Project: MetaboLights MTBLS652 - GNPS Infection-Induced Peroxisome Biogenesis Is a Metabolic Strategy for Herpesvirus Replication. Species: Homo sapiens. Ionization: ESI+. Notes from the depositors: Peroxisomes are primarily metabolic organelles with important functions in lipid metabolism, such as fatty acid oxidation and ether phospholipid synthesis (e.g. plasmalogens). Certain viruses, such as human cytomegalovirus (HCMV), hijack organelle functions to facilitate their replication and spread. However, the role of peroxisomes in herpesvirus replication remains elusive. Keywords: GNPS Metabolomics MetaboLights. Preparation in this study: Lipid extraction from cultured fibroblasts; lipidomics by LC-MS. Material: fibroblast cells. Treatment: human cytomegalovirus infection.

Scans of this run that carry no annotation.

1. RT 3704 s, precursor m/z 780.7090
313.2392 Th / 5
478.8500 Th / 8
481.2524 Th / 10
493.3466 Th / 13
495.3088 Th / 43
507.2179 Th / 80
509.1892 Th / 100
521.3184 Th / 51
523.2830 Th / 60
535.1583 Th / 70
537.2506 Th / 54
549.2477 Th / 17
551.3348 Th / 7
563.2888 Th / 19
565.4244 Th / 16
662.8331 Th / 7
762.3587 Th / 7
762.8733 Th / 12

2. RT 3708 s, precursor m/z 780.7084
479.2779 Th / 12
493.0406 Th / 11
495.1794 Th / 61
507.2185 Th / 82
509.2112 Th / 61
520.9492 Th / 25
521.4912 Th / 11
523.2691 Th / 100
535.3022 Th / 74
537.2624 Th / 53
551.3438 Th / 19
563.4291 Th / 14
565.3555 Th / 10
577.2577 Th / 7
662.6996 Th / 6
681.0806 Th / 7
734.0031 Th / 6
743.6666 Th / 6
750.4517 Th / 8
762.0715 Th / 8
762.7093 Th / 15
763.5244 Th / 16

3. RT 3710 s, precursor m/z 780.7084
313.2246 Th / 5
479.2594 Th / 5
481.3424 Th / 12
493.3842 Th / 6
495.2792 Th / 34
507.1743 Th / 61
509.1459 Th / 67
521.1644 Th / 34
523.2458 Th / 83
535.1403 Th / 100
537.2742 Th / 40
549.2449 Th / 11
551.1642 Th / 17
563.1695 Th / 10
565.4670 Th / 17
639.3333 Th / 4
720.9879 Th / 8
733.6576 Th / 6
735.0452 Th / 4
741.0403 Th / 4
762.2966 Th / 22
763.1215 Th / 14

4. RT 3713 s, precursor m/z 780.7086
479.2372 Th / 6
480.9622 Th / 8
493.3800 Th / 8
495.1886 Th / 43
507.1567 Th / 52
508.9629 Th / 32
509.5443 Th / 27
521.3813 Th / 24
523.2564 Th / 100
535.2548 Th / 69
537.3511 Th / 43
548.5327 Th / 6
549.4195 Th / 15
551.2567 Th / 27
563.5755 Th / 7
565.2109 Th / 9
589.2046 Th / 4
645.1677 Th / 4
759.6209 Th / 4
762.3768 Th / 13
762.9464 Th / 24
763.5518 Th / 8

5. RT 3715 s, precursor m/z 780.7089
310.3475 Th / 4
389.8809 Th / 7
479.1567 Th / 16
480.7575 Th / 5
481.3675 Th / 16
493.2747 Th / 20
495.2502 Th / 51
507.2690 Th / 72
509.3778 Th / 40
521.1297 Th / 28
521.6470 Th / 9
523.3615 Th / 100
535.2601 Th / 76
537.2701 Th / 46
551.1623 Th / 31
563.3471 Th / 6
565.4880 Th / 13
579.1381 Th / 10
682.0337 Th / 5
761.8068 Th / 5
763.1270 Th / 28
769.8774 Th / 4

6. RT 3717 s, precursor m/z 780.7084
479.1830 Th / 32
481.3163 Th / 15
493.1577 Th / 15
495.2405 Th / 39
507.2670 Th / 57
509.2427 Th / 98
521.1503 Th / 12
523.1766 Th / 100
523.6937 Th / 10
535.2866 Th / 41
537.3254 Th / 35
549.1671 Th / 10
551.3041 Th / 35
563.3718 Th / 13
565.2485 Th / 9
681.2094 Th / 6
681.9406 Th / 12
733.5477 Th / 7
744.2867 Th / 7
762.5024 Th / 22
763.1392 Th / 10
763.6696 Th / 9

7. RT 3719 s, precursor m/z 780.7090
479.2695 Th / 11
481.2662 Th / 18
495.1973 Th / 41
507.1884 Th / 46
509.2784 Th / 48
521.1619 Th / 30
523.2783 Th / 100
535.1953 Th / 77
537.3293 Th / 37
549.3515 Th / 17
551.4883 Th / 21
565.1847 Th / 9
577.3640 Th / 7
619.9993 Th / 10
663.0558 Th / 9
681.5144 Th / 19
682.1659 Th / 6
685.2966 Th / 6
721.4022 Th / 11
744.6546 Th / 10
762.2678 Th / 6
763.0107 Th / 15

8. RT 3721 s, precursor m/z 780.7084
299.2028 Th / 7
479.0826 Th / 8
481.1990 Th / 52
493.0937 Th / 15
495.1515 Th / 29
499.3204 Th / 10
507.2465 Th / 53
509.2724 Th / 62
521.2701 Th / 24
522.7490 Th / 15
523.2752 Th / 100
535.2882 Th / 71
537.1096 Th / 31
537.6691 Th / 8
549.3164 Th / 7
551.3671 Th / 32
565.5488 Th / 16
579.3903 Th / 21
680.0707 Th / 16
733.7922 Th / 8
761.8345 Th / 10
763.0205 Th / 28

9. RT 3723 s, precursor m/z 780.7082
345.0339 Th / 7
420.0197 Th / 9
481.1630 Th / 27
493.3264 Th / 18
495.3188 Th / 36
507.3097 Th / 59
509.2169 Th / 51
521.3394 Th / 25
523.3610 Th / 100
535.3130 Th / 82
537.3519 Th / 61
548.9759 Th / 10
551.2446 Th / 15
562.9993 Th / 7
579.2379 Th / 13
662.8323 Th / 12
667.1428 Th / 11
682.0413 Th / 10
733.6281 Th / 8
743.9799 Th / 9
762.4611 Th / 8
763.0488 Th / 11

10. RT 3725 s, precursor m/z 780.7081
271.2490 Th / 10
391.9341 Th / 35
448.1186 Th / 8
459.8134 Th / 14
481.2635 Th / 10
493.2300 Th / 22
495.4008 Th / 27
507.2626 Th / 81
509.2187 Th / 90
521.2292 Th / 44
523.2459 Th / 100
535.3024 Th / 91
537.3387 Th / 36
538.6537 Th / 11
551.4233 Th / 17
563.2961 Th / 10
647.2481 Th / 9
681.2034 Th / 16
681.8578 Th / 13
752.6185 Th / 11
762.3370 Th / 12
763.1328 Th / 46

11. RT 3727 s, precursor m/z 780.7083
285.1473 Th / 11
366.4149 Th / 9
479.2914 Th / 7
481.1737 Th / 27
495.3329 Th / 67
507.1436 Th / 74
508.8525 Th / 25
509.3869 Th / 74
521.1270 Th / 22
522.7565 Th / 27
523.3278 Th / 100
535.3534 Th / 84
537.4267 Th / 46
551.4741 Th / 24
565.2289 Th / 17
569.7863 Th / 11
577.5148 Th / 7
579.1703 Th / 10
681.2174 Th / 12
685.6134 Th / 7
762.5873 Th / 18
763.4000 Th / 10

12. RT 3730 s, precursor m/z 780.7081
481.2477 Th / 12
495.1658 Th / 40
507.2101 Th / 66
509.3433 Th / 85
516.9191 Th / 10
521.2338 Th / 11
523.2442 Th / 100
535.3011 Th / 94
537.1796 Th / 27
549.4597 Th / 7
550.9847 Th / 17
551.6171 Th / 29
563.1379 Th / 13
565.2288 Th / 13
579.3748 Th / 12
628.9550 Th / 8
652.0839 Th / 10
668.4562 Th / 7
716.9620 Th / 9
721.2020 Th / 11
735.3715 Th / 8
762.9490 Th / 35

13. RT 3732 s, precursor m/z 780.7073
313.0552 Th / 10
392.0820 Th / 19
453.4486 Th / 11
493.0124 Th / 17
495.2816 Th / 58
507.1824 Th / 72
509.1605 Th / 60
521.2584 Th / 44
523.3704 Th / 100
535.2847 Th / 82
537.3198 Th / 28
549.2396 Th / 8
551.3141 Th / 15
563.4005 Th / 12
565.3763 Th / 12
579.4944 Th / 8
593.2348 Th / 10
699.1490 Th / 17
759.3103 Th / 16
761.7037 Th / 10
762.4575 Th / 38
763.1404 Th / 34

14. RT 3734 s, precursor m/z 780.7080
458.7000 Th / 11
493.4348 Th / 11
495.1270 Th / 24
507.2262 Th / 95
509.3131 Th / 72
516.5678 Th / 12
521.3098 Th / 63
523.2244 Th / 100
523.8987 Th / 10
535.1804 Th / 79
535.6965 Th / 13
537.3917 Th / 63
549.3246 Th / 21
550.6058 Th / 30
551.3436 Th / 32
565.2332 Th / 22
571.3242 Th / 14
647.0187 Th / 22
681.3034 Th / 26
733.8687 Th / 10
757.8746 Th / 11
762.4042 Th / 31

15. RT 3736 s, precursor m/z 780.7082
481.2336 Th / 14
495.3446 Th / 17
507.2841 Th / 40
509.2520 Th / 47
521.1885 Th / 41
523.2732 Th / 100
535.1212 Th / 61
537.5271 Th / 9
549.1699 Th / 19
551.2902 Th / 47
577.2870 Th / 11
579.3051 Th / 14
583.6382 Th / 8
597.3798 Th / 9
624.5279 Th / 8
674.7063 Th / 10
681.2890 Th / 9
693.0877 Th / 11
743.8819 Th / 8
760.4500 Th / 11
761.7808 Th / 10
763.0557 Th / 41

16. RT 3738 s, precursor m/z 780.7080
481.3408 Th / 19
495.2598 Th / 74
507.2330 Th / 99
509.2872 Th / 88
521.2214 Th / 25
523.2507 Th / 100
535.2170 Th / 62
537.1254 Th / 27
551.2925 Th / 18
565.3014 Th / 17
574.9507 Th / 9
579.6964 Th / 11
608.6702 Th / 19
617.1985 Th / 10
619.7113 Th / 14
639.3875 Th / 9
681.9922 Th / 10
703.9815 Th / 11
734.2855 Th / 10
744.4543 Th / 23
762.3616 Th / 22
763.1091 Th / 59

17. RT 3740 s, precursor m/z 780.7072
392.0965 Th / 26
479.0891 Th / 12
481.3622 Th / 27
493.1029 Th / 12
495.1707 Th / 12
506.7285 Th / 14
507.3653 Th / 100
509.2274 Th / 47
521.3845 Th / 31
523.3392 Th / 95
535.2358 Th / 71
536.9100 Th / 18
537.4232 Th / 16
549.3609 Th / 9
551.2885 Th / 15
563.2906 Th / 15
579.3210 Th / 10
647.0893 Th / 10
681.0703 Th / 11
721.1863 Th / 12
739.5818 Th / 11
762.4953 Th / 19

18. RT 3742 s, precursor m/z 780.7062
479.0128 Th / 16
495.2706 Th / 36
507.1836 Th / 85
509.2782 Th / 69
521.1480 Th / 19
523.1450 Th / 36
523.6746 Th / 31
535.1964 Th / 100
537.2383 Th / 21
551.2828 Th / 28
563.1626 Th / 13
565.2411 Th / 29
570.0857 Th / 14
659.2981 Th / 11
663.3579 Th / 23
677.3641 Th / 12
681.9278 Th / 16
696.8925 Th / 16
698.9933 Th / 16
745.3799 Th / 14
762.3167 Th / 28
763.1306 Th / 31

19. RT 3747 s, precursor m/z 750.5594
308.9630 Th / 15
364.1110 Th / 23
369.2032 Th / 13
387.2676 Th / 18
390.2088 Th / 45
408.1331 Th / 16
434.9532 Th / 20
451.1799 Th / 29
459.4542 Th / 16
493.8726 Th / 15
546.8613 Th / 17
583.8202 Th / 49
588.7804 Th / 14
593.6932 Th / 15
604.1144 Th / 19
604.9318 Th / 16
615.2190 Th / 14
669.4891 Th / 27
698.6554 Th / 28
703.9699 Th / 100
715.4066 Th / 27
730.1143 Th / 14

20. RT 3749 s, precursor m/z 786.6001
339.2500 Th / 8
378.9441 Th / 14
390.1692 Th / 26
392.0857 Th / 24
425.4189 Th / 23
548.2980 Th / 13
568.3873 Th / 13
572.1279 Th / 10
605.0248 Th / 17
647.2857 Th / 29
651.2516 Th / 23
657.0422 Th / 18
657.6169 Th / 26
688.0377 Th / 55
689.1183 Th / 16
693.4517 Th / 13
699.4574 Th / 16
727.4518 Th / 14
747.8738 Th / 9
754.2062 Th / 37
768.6083 Th / 100
769.1825 Th / 24

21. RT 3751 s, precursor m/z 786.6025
260.8756 Th / 10
311.1278 Th / 15
446.1201 Th / 19
492.3041 Th / 17
584.1189 Th / 12
587.0350 Th / 14
626.1224 Th / 14
628.3349 Th / 18
657.3731 Th / 30
663.0253 Th / 18
684.4574 Th / 11
729.0000 Th / 10
739.6237 Th / 17
740.9225 Th / 22
743.4420 Th / 17
747.7938 Th / 10
749.4470 Th / 21
751.1203 Th / 13
753.7059 Th / 14
758.2781 Th / 21
768.2499 Th / 100
768.9449 Th / 21

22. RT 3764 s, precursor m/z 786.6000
226.9625 Th / 17
368.8820 Th / 18
384.7001 Th / 18
392.1514 Th / 64
418.2138 Th / 86
547.3756 Th / 13
570.1168 Th / 14
585.0804 Th / 28
601.4641 Th / 13
642.8878 Th / 17
656.1295 Th / 14
657.5433 Th / 13
668.5339 Th / 14
688.0082 Th / 47
690.3218 Th / 35
699.5312 Th / 15
709.8745 Th / 11
720.6246 Th / 14
728.9581 Th / 26
749.9167 Th / 9
760.3646 Th / 25
769.0616 Th / 100

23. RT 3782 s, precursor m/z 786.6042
277.2949 Th / 30
363.9435 Th / 19
424.8002 Th / 23
504.7012 Th / 21
530.0789 Th / 30
551.1980 Th / 17
568.1545 Th / 22
601.4767 Th / 24
609.9619 Th / 23
645.0766 Th / 85
656.1282 Th / 23
657.7056 Th / 39
662.3726 Th / 17
669.1667 Th / 13
695.1317 Th / 14
698.7056 Th / 21
722.7581 Th / 34
750.9664 Th / 13
754.1241 Th / 15
768.0108 Th / 32
768.7263 Th / 63
769.2716 Th / 100

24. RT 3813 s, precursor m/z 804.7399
318.0372 Th / 5
474.1275 Th / 5
484.1809 Th / 7
492.0389 Th / 5
501.3030 Th / 7
502.1991 Th / 11
506.3668 Th / 6
521.4211 Th / 9
548.2479 Th / 11
550.2687 Th / 25
575.3832 Th / 26
576.3196 Th / 100
603.7825 Th / 8
688.5510 Th / 5
772.5321 Th / 8
786.1374 Th / 14

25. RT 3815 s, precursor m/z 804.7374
275.2500 Th / 6
435.9167 Th / 6
445.3825 Th / 15
451.2050 Th / 19
474.2103 Th / 13
489.0833 Th / 5
502.1430 Th / 17
520.4543 Th / 15
521.4664 Th / 14
522.3696 Th / 17
548.4976 Th / 30
549.1221 Th / 13
550.2500 Th / 8
554.9167 Th / 9
565.5366 Th / 17
571.0834 Th / 6
576.3514 Th / 100
701.8594 Th / 21
744.5505 Th / 16
762.1182 Th / 19
786.3196 Th / 61
794.8671 Th / 18

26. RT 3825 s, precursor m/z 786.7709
264.2957 Th / 100
266.2040 Th / 4
280.0707 Th / 9
448.5036 Th / 9
475.1754 Th / 6
502.2165 Th / 80
519.2896 Th / 7
530.2075 Th / 11
698.2301 Th / 6
725.0552 Th / 5
726.4861 Th / 7
750.0366 Th / 6
768.4754 Th / 8

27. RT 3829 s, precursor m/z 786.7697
264.1591 Th / 100
280.3170 Th / 12
448.3025 Th / 5
476.3885 Th / 13
501.9549 Th / 40
502.5115 Th / 75
530.5117 Th / 5
558.4402 Th / 5
568.4426 Th / 5
600.9650 Th / 5
698.4023 Th / 7
714.9447 Th / 5
767.6154 Th / 5

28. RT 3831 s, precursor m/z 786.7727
264.2168 Th / 88
280.2383 Th / 6
474.1479 Th / 10
501.2466 Th / 4
502.2217 Th / 100
584.3652 Th / 4
768.4674 Th / 10

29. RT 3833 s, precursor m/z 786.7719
264.1844 Th / 87
280.2775 Th / 10
502.1725 Th / 100
530.3971 Th / 10
543.9052 Th / 6
557.4522 Th / 5
743.1229 Th / 4
750.2228 Th / 4
768.5942 Th / 15

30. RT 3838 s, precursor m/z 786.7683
264.2243 Th / 75
280.0079 Th / 12
502.2959 Th / 100
530.3649 Th / 11
544.3730 Th / 5
750.9794 Th / 9

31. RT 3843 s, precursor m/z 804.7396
488.8206 Th / 9
502.4356 Th / 18
520.7786 Th / 4
521.4345 Th / 9
522.3544 Th / 69
530.3860 Th / 5
540.0106 Th / 5
547.3765 Th / 27
548.3093 Th / 48
549.5082 Th / 12
550.3269 Th / 25
558.6511 Th / 5
575.0785 Th / 7
576.3510 Th / 41
604.3816 Th / 4
669.5080 Th / 7
715.6344 Th / 5
769.7344 Th / 10
770.7156 Th / 10
786.0315 Th / 26
786.6301 Th / 100
787.4036 Th / 10

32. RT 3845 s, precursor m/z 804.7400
250.9471 Th / 4
504.2353 Th / 6
522.3816 Th / 100
524.2245 Th / 7
532.0364 Th / 7
540.1901 Th / 21
547.3080 Th / 20
548.4008 Th / 89
549.4100 Th / 15
550.2390 Th / 43
575.4783 Th / 15
576.2675 Th / 31
576.7834 Th / 5
578.5528 Th / 5
619.3804 Th / 4
741.3630 Th / 5
769.4098 Th / 6
786.3526 Th / 71
787.1835 Th / 13
788.1290 Th / 5

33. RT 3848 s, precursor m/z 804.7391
474.2101 Th / 5
488.7456 Th / 6
501.3319 Th / 5
522.2855 Th / 100
540.3044 Th / 10
547.3141 Th / 16
548.3615 Th / 30
548.9841 Th / 14
550.1584 Th / 29
575.1322 Th / 30
576.3439 Th / 35
686.6992 Th / 5
754.7859 Th / 6
769.5619 Th / 11
770.5480 Th / 14
786.3978 Th / 61
787.4975 Th / 8

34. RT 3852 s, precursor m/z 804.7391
474.0121 Th / 9
519.2604 Th / 5
520.5195 Th / 5
522.4135 Th / 70
540.4666 Th / 8
547.2854 Th / 9
548.3767 Th / 44
550.3326 Th / 19
576.3456 Th / 23
619.2361 Th / 7
669.5030 Th / 5
674.3103 Th / 5
686.0813 Th / 8
768.4932 Th / 5
786.3876 Th / 100
787.2133 Th / 5
788.5722 Th / 6

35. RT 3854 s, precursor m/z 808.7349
300.7116 Th / 5
413.4418 Th / 4
509.2356 Th / 100
521.3680 Th / 21
523.3981 Th / 12
535.3598 Th / 18
536.4534 Th / 4
537.2062 Th / 20
549.2476 Th / 80
563.3541 Th / 94
591.3688 Th / 21
625.6127 Th / 4
686.7892 Th / 4
695.6943 Th / 5
727.0415 Th / 9
748.1758 Th / 6
773.6156 Th / 8
774.4402 Th / 5
778.1288 Th / 11
788.0523 Th / 5
790.4278 Th / 6
790.9572 Th / 28

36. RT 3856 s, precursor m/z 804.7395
474.1979 Th / 4
488.8297 Th / 9
520.8273 Th / 7
521.5819 Th / 5
522.4968 Th / 62
540.3281 Th / 11
547.1935 Th / 11
548.3734 Th / 31
549.7129 Th / 7
550.4672 Th / 6
575.4735 Th / 16
576.4099 Th / 18
769.1893 Th / 7
786.3308 Th / 100
787.3967 Th / 9

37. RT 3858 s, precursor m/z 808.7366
509.2155 Th / 100
521.2070 Th / 12
523.3220 Th / 5
525.2321 Th / 6
535.1909 Th / 10
537.2531 Th / 17
546.2043 Th / 4
549.1893 Th / 64
563.2582 Th / 80
577.3548 Th / 6
591.3699 Th / 45
683.6990 Th / 4
790.4266 Th / 14
791.5229 Th / 10

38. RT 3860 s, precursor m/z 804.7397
311.3098 Th / 7
473.5706 Th / 5
488.9207 Th / 5
502.1884 Th / 6
522.3832 Th / 79
547.1774 Th / 7
548.2282 Th / 32
549.2966 Th / 10
549.9868 Th / 15
550.5709 Th / 10
576.2709 Th / 20
619.4938 Th / 4
724.6756 Th / 4
769.5654 Th / 12
786.4060 Th / 100

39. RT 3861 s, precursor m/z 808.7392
509.1852 Th / 100
521.2930 Th / 21
537.0596 Th / 23
539.4390 Th / 4
549.2571 Th / 65
563.2299 Th / 73
591.2018 Th / 14
591.7960 Th / 5
649.3314 Th / 6
790.3031 Th / 8
790.9395 Th / 8

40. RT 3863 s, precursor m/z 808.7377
509.2212 Th / 96
521.3361 Th / 27
535.2651 Th / 6
537.3596 Th / 7
549.2053 Th / 83
551.5748 Th / 5
563.1624 Th / 100
577.0203 Th / 7
591.3290 Th / 18
673.0783 Th / 5
790.9981 Th / 12
791.5270 Th / 8

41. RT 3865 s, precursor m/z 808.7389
509.1887 Th / 100
509.7019 Th / 10
521.2676 Th / 17
523.4546 Th / 7
537.2826 Th / 17
549.2440 Th / 65
563.1471 Th / 90
577.2330 Th / 5
591.2842 Th / 18
791.1733 Th / 8

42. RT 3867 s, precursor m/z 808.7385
509.1901 Th / 100
509.6994 Th / 5
521.2089 Th / 16
537.2803 Th / 25
548.7914 Th / 5
549.2923 Th / 57
563.2559 Th / 74
577.3013 Th / 9
591.3513 Th / 16
790.9977 Th / 18

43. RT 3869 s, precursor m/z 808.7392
509.2264 Th / 100
521.2972 Th / 26
535.1676 Th / 11
537.2801 Th / 27
549.1927 Th / 74
563.2020 Th / 81
591.2560 Th / 19
791.0558 Th / 10
791.5618 Th / 6

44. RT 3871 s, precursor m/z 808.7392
509.1997 Th / 100
521.2098 Th / 37
535.3085 Th / 4
537.2584 Th / 23
549.1805 Th / 92
563.2005 Th / 83
577.0586 Th / 14
591.3615 Th / 19
790.4438 Th / 4
791.1694 Th / 19

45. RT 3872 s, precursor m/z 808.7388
508.7018 Th / 6
509.2354 Th / 88
521.2332 Th / 30
535.1481 Th / 15
537.2572 Th / 37
549.1663 Th / 64
563.2148 Th / 100
577.3506 Th / 10
591.3467 Th / 14
791.3193 Th / 14

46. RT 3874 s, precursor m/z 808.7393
508.8249 Th / 12
509.3372 Th / 94
521.2399 Th / 31
535.3488 Th / 10
537.1855 Th / 43
548.5711 Th / 5
549.2186 Th / 76
562.7485 Th / 8
563.2530 Th / 100
577.2259 Th / 7
591.3864 Th / 16
790.9642 Th / 17
791.5604 Th / 4

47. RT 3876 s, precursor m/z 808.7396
509.2312 Th / 79
521.1637 Th / 29
535.3356 Th / 12
537.2012 Th / 46
549.1924 Th / 75
563.2368 Th / 100
577.2717 Th / 10
591.0036 Th / 4
591.5330 Th / 10
791.3422 Th / 18

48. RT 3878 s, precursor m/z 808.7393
509.2250 Th / 100
521.1722 Th / 42
535.2659 Th / 18
537.2022 Th / 45
549.2194 Th / 76
563.1836 Th / 97
577.3735 Th / 9
591.3943 Th / 10
790.4757 Th / 4
791.0411 Th / 13

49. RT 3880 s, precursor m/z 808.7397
509.1971 Th / 100
521.1942 Th / 51
535.2457 Th / 26
537.2389 Th / 53
549.2206 Th / 77
563.2460 Th / 100
577.2628 Th / 17
591.3649 Th / 14
791.1849 Th / 25

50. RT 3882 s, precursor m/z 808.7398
509.1771 Th / 97
509.7087 Th / 8
521.1478 Th / 40
535.2307 Th / 14
536.6805 Th / 5
537.2643 Th / 59
549.2427 Th / 85
563.2179 Th / 100
577.2175 Th / 15
591.3548 Th / 13
791.0054 Th / 19

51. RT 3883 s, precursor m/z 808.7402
509.2441 Th / 83
521.2012 Th / 45
535.1807 Th / 27
537.1810 Th / 58
537.6993 Th / 4
548.6513 Th / 5
549.2305 Th / 89
563.2032 Th / 100
577.1981 Th / 16
591.1514 Th / 12
790.6810 Th / 6
791.3560 Th / 14

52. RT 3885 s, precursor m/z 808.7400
509.1725 Th / 85
509.7413 Th / 6
521.1779 Th / 53
535.1992 Th / 33
537.1831 Th / 70
549.2319 Th / 74
563.2041 Th / 100
577.2958 Th / 15
590.9682 Th / 7
591.5067 Th / 6
790.4866 Th / 6
791.0881 Th / 14
791.6685 Th / 7

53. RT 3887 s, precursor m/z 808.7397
509.2085 Th / 90
521.2003 Th / 39
535.1721 Th / 33
537.2495 Th / 67
537.8035 Th / 4
549.2045 Th / 73
563.2130 Th / 100
577.1844 Th / 19
591.2523 Th / 12
791.1951 Th / 25

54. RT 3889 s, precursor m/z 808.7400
509.1999 Th / 100
521.0784 Th / 30
521.6449 Th / 8
523.4400 Th / 6
535.1663 Th / 36
537.1713 Th / 50
537.6942 Th / 4
549.2164 Th / 96
563.1918 Th / 92
577.3172 Th / 19
591.2855 Th / 14
790.1844 Th / 4
791.1674 Th / 23

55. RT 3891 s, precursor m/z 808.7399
509.2510 Th / 100
521.1822 Th / 39
523.3771 Th / 5
535.1632 Th / 34
537.2378 Th / 72
549.1858 Th / 81
562.7274 Th / 5
563.2491 Th / 85
577.1883 Th / 19
591.2379 Th / 13
791.1998 Th / 19

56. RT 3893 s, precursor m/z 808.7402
509.1882 Th / 90
509.7398 Th / 6
521.1784 Th / 45
522.3992 Th / 4
523.5239 Th / 5
535.1874 Th / 44
537.2001 Th / 63
549.1806 Th / 91
563.1858 Th / 100
577.1942 Th / 27
591.3013 Th / 10
791.2299 Th / 20

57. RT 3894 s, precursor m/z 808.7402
509.1912 Th / 91
509.7115 Th / 5
521.1769 Th / 38
523.4468 Th / 9
535.2278 Th / 49
536.7657 Th / 8
537.2877 Th / 62
549.2064 Th / 86
563.2354 Th / 100
577.2508 Th / 29
591.3900 Th / 9
791.1303 Th / 21

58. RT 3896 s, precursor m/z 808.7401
509.2488 Th / 100
521.1921 Th / 38
523.3649 Th / 7
535.1832 Th / 43
537.2151 Th / 62
549.2214 Th / 80
563.2028 Th / 94
577.2459 Th / 30
591.1839 Th / 12
790.9420 Th / 13
791.5771 Th / 10

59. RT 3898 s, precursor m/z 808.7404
509.1864 Th / 100
521.2477 Th / 37
523.4973 Th / 8
535.1651 Th / 50
537.2217 Th / 56
549.2373 Th / 78
563.2069 Th / 90
577.2247 Th / 25
591.2192 Th / 10
790.4264 Th / 6
791.2167 Th / 16

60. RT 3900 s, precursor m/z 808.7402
509.1865 Th / 100
521.1733 Th / 32
523.2939 Th / 9
535.2376 Th / 48
537.2191 Th / 54
549.2123 Th / 86
563.2175 Th / 77
577.2156 Th / 31
591.4208 Th / 6
789.5513 Th / 4
790.4571 Th / 6
791.2699 Th / 21

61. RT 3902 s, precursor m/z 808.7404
509.2009 Th / 100
521.1843 Th / 32
523.3020 Th / 6
535.2122 Th / 48
537.2130 Th / 58
549.2095 Th / 75
563.2407 Th / 78
577.2263 Th / 38
591.2939 Th / 7
791.2326 Th / 15

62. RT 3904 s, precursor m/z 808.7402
509.2386 Th / 100
521.2242 Th / 32
523.3708 Th / 8
535.2013 Th / 51
536.7294 Th / 4
537.2569 Th / 57
549.2324 Th / 76
563.1995 Th / 69
577.1840 Th / 32
591.2483 Th / 9
789.5311 Th / 5
791.2001 Th / 23

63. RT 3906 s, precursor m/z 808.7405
509.2394 Th / 100
521.2004 Th / 26
523.3558 Th / 5
535.2126 Th / 52
537.2352 Th / 58
549.2280 Th / 63
563.2563 Th / 67
577.2330 Th / 37
591.2947 Th / 9
790.9969 Th / 12
791.5566 Th / 7
